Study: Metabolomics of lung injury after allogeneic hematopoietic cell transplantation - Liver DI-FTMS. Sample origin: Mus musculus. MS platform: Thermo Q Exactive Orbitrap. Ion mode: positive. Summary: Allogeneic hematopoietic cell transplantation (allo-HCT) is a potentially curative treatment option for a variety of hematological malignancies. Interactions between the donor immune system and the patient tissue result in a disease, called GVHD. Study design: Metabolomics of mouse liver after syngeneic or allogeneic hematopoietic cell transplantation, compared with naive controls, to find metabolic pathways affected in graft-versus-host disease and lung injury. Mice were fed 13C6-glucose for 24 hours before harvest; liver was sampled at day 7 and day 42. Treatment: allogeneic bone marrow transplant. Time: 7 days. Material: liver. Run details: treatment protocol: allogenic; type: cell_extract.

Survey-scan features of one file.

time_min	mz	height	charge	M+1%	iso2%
3.74	736.576	7.8e5	-	-	-
3.74	744.554	5.9e5	-	-	-
3.83	871.849	7.5e5	-	-	-
3.91	899.877	1.1e6	1	69	-
3.91	903.741	8.5e5	-	-	-
3.91	772.585	7.8e5	-	-	-
3.91	739.586	7.7e5	-	-	-
3.91	936.842	7.6e5	-	-	-
3.91	898.798	7.2e5	-	-	-
3.91	811.575	7.1e5	-	-	-
3.91	850.655	6.8e5	-	-	-
3.91	947.789	6.4e5	-	-	-
4.00	758.570	1.9e7	-	-	-
4.00	820.634	3.2e6	-	-	-
4.00	821.638	2.8e6	-	-	-
4.00	919.869	8.5e5	-	-	-
4.00	948.800	8.1e5	-	-	-
4.00	881.739	6.7e5	-	-	-
4.00	741.526	6.4e5	-	-	-
4.09	782.569	2.1e7	1	65	-
4.09	883.816	1.6e7	-	-	-
4.09	764.590	1.5e7	-	-	-
4.09	899.789	1.3e7	-	-	-
4.09	838.614	5.7e6	-	-	-
4.09	796.634	4.1e6	1	82	-
4.09	865.829	2.1e6	-	-	-
4.09	846.754	1.8e6	-	-	-
4.09	921.773	1.6e6	-	-	-
4.09	762.574	7.6e5	-	-	-
4.09	837.582	7.0e5	-	-	-
4.09	953.824	6.8e5	-	-	-
4.09	887.768	6.6e5	-	-	-
4.18	761.580	2.7e7	1	63	-
4.18	777.642	9.3e5	-	-	-
4.18	904.745	6.8e5	-	-	-
4.27	755.621	6.9e5	-	-	-
4.36	793.555	7.1e5	-	-	-
4.36	871.856	6.1e5	-	-	-
4.45	899.877	1.1e6	-	-	-
4.63	781.557	1.0e6	-	-	-
4.63	885.367	7.0e5	-	-	-
4.72	899.788	1.0e7	-	-	-
4.72	853.778	2.4e6	-	-	-
4.72	846.754	1.3e6	-	-	-
4.72	916.856	1.1e6	-	-	-
4.72	819.640	5.7e5	-	-	-
4.81	929.836	6.6e5	-	-	-
4.90	899.877	1.0e6	-	-	-
4.99	780.553	1.1e6	-	-	-
5.17	767.541	7.3e5	-	-	-
5.17	884.756	6.3e5	-	-	-
5.26	758.570	1.8e7	-	-	-
5.26	883.816	1.5e7	-	-	-
5.26	872.770	1.4e7	-	-	-
5.26	899.788	1.1e7	-	-	-
5.26	838.614	5.5e6	-	-	-
5.26	853.785	3.2e6	-	-	-
5.26	777.642	9.9e5	-	-	-
5.26	792.630	7.8e5	1	80	-
5.26	670.641	7.0e5	-	-	-
5.26	949.804	6.9e5	-	-	-
5.26	810.572	6.6e5	-	-	-
5.26	203.081	6.2e5	-	-	-
5.26	885.761	6.1e5	-	-	-
5.26	790.537	5.7e5	-	-	-
5.35	935.837	7.6e5	-	-	-
5.35	793.555	7.3e5	-	-	-
5.35	789.620	6.5e5	-	-	-
5.44	790.585	6.2e5	-	-	-
5.62	780.553	1.1e6	-	-	-
5.62	781.557	8.7e5	-	-	-
5.62	761.571	7.6e5	-	-	-
5.62	527.381	6.4e5	-	-	-
5.71	872.770	1.2e7	-	-	-
5.71	796.634	3.9e6	-	-	-
5.71	921.773	1.5e6	-	-	-
5.71	744.554	7.1e5	-	-	-
5.71	889.796	6.6e5	-	-	-
5.80	899.878	9.3e5	-	-	-
5.80	777.640	7.6e5	-	-	-
5.80	793.556	6.7e5	-	-	-
5.98	916.858	1.1e6	-	-	-
6.07	820.634	3.0e6	-	-	-
6.07	910.830	2.2e6	-	-	-
6.07	850.655	6.9e5	-	-	-
6.07	946.786	6.8e5	-	-	-
6.07	887.768	6.1e5	-	-	-
6.15	782.559	7.8e5	-	-	-
6.24	758.570	1.8e7	-	-	-
6.24	850.773	2.4e6	-	-	-
6.24	764.581	8.0e5	-	-	-
6.24	949.804	6.5e5	-	-	-
6.33	877.726	7.1e5	-	-	-
6.42	785.570	7.9e5	-	-	-
6.51	899.789	1.2e7	-	-	-
6.51	839.617	5.0e6	-	-	-
6.51	777.641	8.4e5	-	-	-
6.51	809.569	7.1e5	-	-	-
6.60	872.770	1.4e7	-	-	-
6.60	783.573	1.3e7	-	-	-
